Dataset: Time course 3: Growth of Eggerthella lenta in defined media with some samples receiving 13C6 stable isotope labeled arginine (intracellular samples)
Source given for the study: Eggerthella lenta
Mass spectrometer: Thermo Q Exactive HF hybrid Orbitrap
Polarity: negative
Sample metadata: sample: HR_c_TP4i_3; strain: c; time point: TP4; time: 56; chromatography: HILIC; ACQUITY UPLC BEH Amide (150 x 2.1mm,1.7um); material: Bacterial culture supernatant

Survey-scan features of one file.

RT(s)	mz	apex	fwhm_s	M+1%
62	163.9289	1.8e5	1	-
62	129.9365	1.8e5	1	-
62	140.9863	1.8e5	3	-
62	290.8542	1.7e5	2	-
62	103.9204	1.7e5	1	-
62	145.9307	1.4e5	1	16
62	257.8568	1.3e5	1	-
62	175.9292	1.3e5	1	-
62	252.9168	1.2e5	2	-
62	186.9337	9.1e4	3	-
62	172.9581	9.0e4	1	-
62	118.9243	7.6e4	1	-
62	88.0406	6.3e4	1	-
62	165.8946	5.7e4	2	-
62	114.0563	5.1e4	2	-
62	61.9869	4.8e4	3	-
62	194.9057	4.4e4	1	-
62	355.8501	4.4e4	1	-
62	87.9254	4.3e4	3	-
62	116.9529	4.3e4	2	-
62	294.8308	3.4e4	3	-
62	246.8642	3.1e4	1	-
62	269.2128	2.8e4	3	-
62	218.9639	2.8e4	3	-
62	274.8593	2.4e4	3	-
62	223.9014	2.3e4	3	-
62	309.8574	2.1e4	5	-
62	94.9808	1.5e4	3	-
63	224.9090	1.7e5	3	-
63	240.9112	1.6e5	3	-
63	225.8976	1.4e5	3	-
63	348.8597	1.3e5	3	-
63	249.1499	1.0e5	3	-
63	198.0330	8.9e4	2	-
63	321.8726	8.8e4	2	-
63	239.0928	7.9e4	2	-
63	242.0285	6.1e4	3	-
63	334.8641	6.0e4	2	-
63	202.9292	5.8e4	4	-
63	286.0517	5.6e4	2	-
63	174.9562	5.2e4	3	-
63	191.9286	5.0e4	5	-
63	152.0355	4.8e4	2	-
63	108.9357	4.7e4	7	-
63	285.9090	4.7e4	3	-
63	100.9537	4.4e4	2	-
63	157.9313	4.1e4	3	-
63	320.8648	3.6e4	3	-
63	242.8879	3.2e4	3	-
63	204.9321	3.2e4	4	-
63	110.9339	2.9e4	5	-
63	365.8495	2.8e4	2	-
63	335.8626	2.7e4	3	-
63	344.8653	2.5e4	3	-
63	353.8495	2.3e4	3	-
63	368.8581	2.2e4	3	-
63	116.9068	2.2e4	3	-
63	180.9192	1.8e4	2	-
63	493.8198	1.8e4	4	-
63	247.9635	1.7e4	2	-
63	388.8423	1.6e4	3	-
63	233.9305	1.8e5	7	-
63	349.8679	1.4e5	4	11
63	121.0295	1.1e5	3	-
63	390.8709	9.9e4	3	28
63	168.9896	8.6e4	3	-
63	230.9670	7.9e4	4	-
63	188.9415	7.3e4	4	-
63	298.9433	6.0e4	6	-
63	313.2388	5.9e4	4	-
63	215.8687	5.0e4	4	-
63	185.9475	4.8e4	4	-
63	366.8581	4.4e4	3	-
63	311.2232	4.2e4	3	-
63	386.8418	4.1e4	4	-
63	297.1713	3.7e4	3	-
63	360.8813	3.3e4	3	-
63	275.8802	3.3e4	3	-
63	297.2437	3.3e4	3	-
63	221.9030	3.3e4	7	-
63	148.0438	3.0e4	4	-
63	246.9277	2.9e4	3	-
63	195.9060	2.8e4	4	-
63	210.0774	2.7e4	4	-
63	221.8748	2.0e4	4	-
63	347.8722	1.8e4	4	-
63	281.9503	1.7e4	3	-
63	71.0139	1.5e4	4	-
63	279.1638	1.3e4	3	-
64	127.0401	1.1e5	3	-
64	241.1085	5.3e4	4	-
64	249.9220	4.7e4	4	-
64	90.9883	4.7e4	4	-
64	217.8658	3.4e4	3	-
64	118.0299	3.2e4	4	-
64	196.8534	2.0e4	3	-
64	285.2439	2.0e4	3	-
64	135.0108	1.2e4	3	-
65	184.0171	1.6e5	2	-
65	372.1669	1.0e5	3	-
65	241.1449	4.8e4	4	-
65	265.8512	4.0e4	3	-
65	128.0717	3.9e4	11	-
65	160.8421	3.7e4	3	-
65	219.8458	2.7e4	3	-
65	257.2125	2.6e4	3	-
65	339.8387	2.5e4	3	-
65	207.8372	2.5e4	3	-
65	205.8400	2.3e4	11	-
65	95.0253	1.7e4	3	-
65	233.1548	1.7e4	3	-
65	155.0715	1.6e4	3	-
65	193.0871	1.2e5	3	-
65	191.8554	3.4e4	3	-
65	165.0226	3.2e4	3	-
65	141.8681	3.0e4	3	-
65	135.0452	2.5e4	3	-
65	227.1292	2.5e4	3	-
66	407.1692	1.8e5	3	-
66	239.1291	6.6e4	2	-
66	258.0808	3.2e4	26	-
67	453.2589	1.8e5	2	-
67	243.1605	1.6e5	2	-
67	121.9131	8.5e4	2	-
67	182.8745	8.3e4	2	-
67	423.1646	7.2e4	4	-
67	215.1289	2.7e4	4	-
67	150.0019	2.4e4	4	-
68	401.8859	1.9e5	2	-
68	98.0248	1.8e5	5	-
68	297.1532	1.8e5	2	-
68	156.0126	1.7e5	9	-
68	96.9697	1.6e5	3	-
68	296.8333	1.6e5	2	-
68	102.0198	1.5e5	6	-
68	210.0596	1.4e5	5	-
68	142.9138	1.4e5	2	-
68	361.8727	1.3e5	2	-
68	261.8647	1.3e5	2	-
68	192.0668	1.2e5	7	-
68	87.0089	1.1e5	13	-
68	353.2007	9.3e4	2	-
68	356.8453	8.9e4	2	-
68	102.9336	8.8e4	6	-
68	115.0401	8.2e4	8	-
68	260.9163	8.2e4	7	-
68	293.8851	7.2e4	2	-
68	297.9250	6.8e4	2	-
68	225.0172	6.7e4	2	-
68	186.0022	6.6e4	5	-
68	119.0542	6.3e4	5	-
68	403.8836	5.9e4	3	-
68	278.8289	5.9e4	3	-
68	131.0715	5.8e4	5	-
68	242.9141	5.3e4	2	-
68	277.1843	5.0e4	4	-
68	381.2320	5.0e4	3	-
68	104.9290	4.8e4	5	-
68	183.8484	4.7e4	6	-
68	119.0349	4.4e4	7	-
68	150.9344	4.4e4	6	-
68	103.0401	4.1e4	4	-
68	146.0460	3.8e4	7	-
68	88.0041	3.6e4	30	-
68	255.9295	3.6e4	6	-
68	78.9860	3.6e4	4	-
68	161.0456	3.4e4	8	-
68	403.9280	3.4e4	4	-
68	141.0016	3.2e4	14	-
68	129.0194	3.0e4	10	-
68	145.0700	2.9e4	4	-
68	203.1039	2.4e4	8	-
68	208.0440	2.2e4	5	-
68	164.0355	1.9e4	5	-
68	288.8839	1.5e5	5	-
68	210.8675	1.4e5	8	-
68	231.8850	9.1e4	4	-
68	283.8561	9.0e4	3	-
68	228.1607	4.9e4	3	-
68	131.0350	3.2e4	6	-
68	137.0244	3.2e4	7	-
68	110.0247	2.3e4	14	-
68	198.9217	1.5e4	7	-
68	146.0248	1.4e4	7	-
69	112.6482	8.6e4	4	-
69	195.8110	7.2e4	6	-
69	185.8453	2.9e4	3	-
69	191.0006	2.0e4	15	-
69	257.8194	1.5e5	5	-
69	335.8357	1.2e5	5	-
69	273.8275	7.2e4	4	-
69	275.8244	5.8e4	3	-
69	259.8164	4.9e4	7	-
69	184.0075	4.7e4	5	-
69	277.9068	4.6e4	5	-
69	199.8051	4.3e4	3	-
69	133.0668	4.2e4	5	-
69	224.8272	3.5e4	4	-
69	143.9390	3.2e4	14	-
69	114.0196	2.9e4	12	-
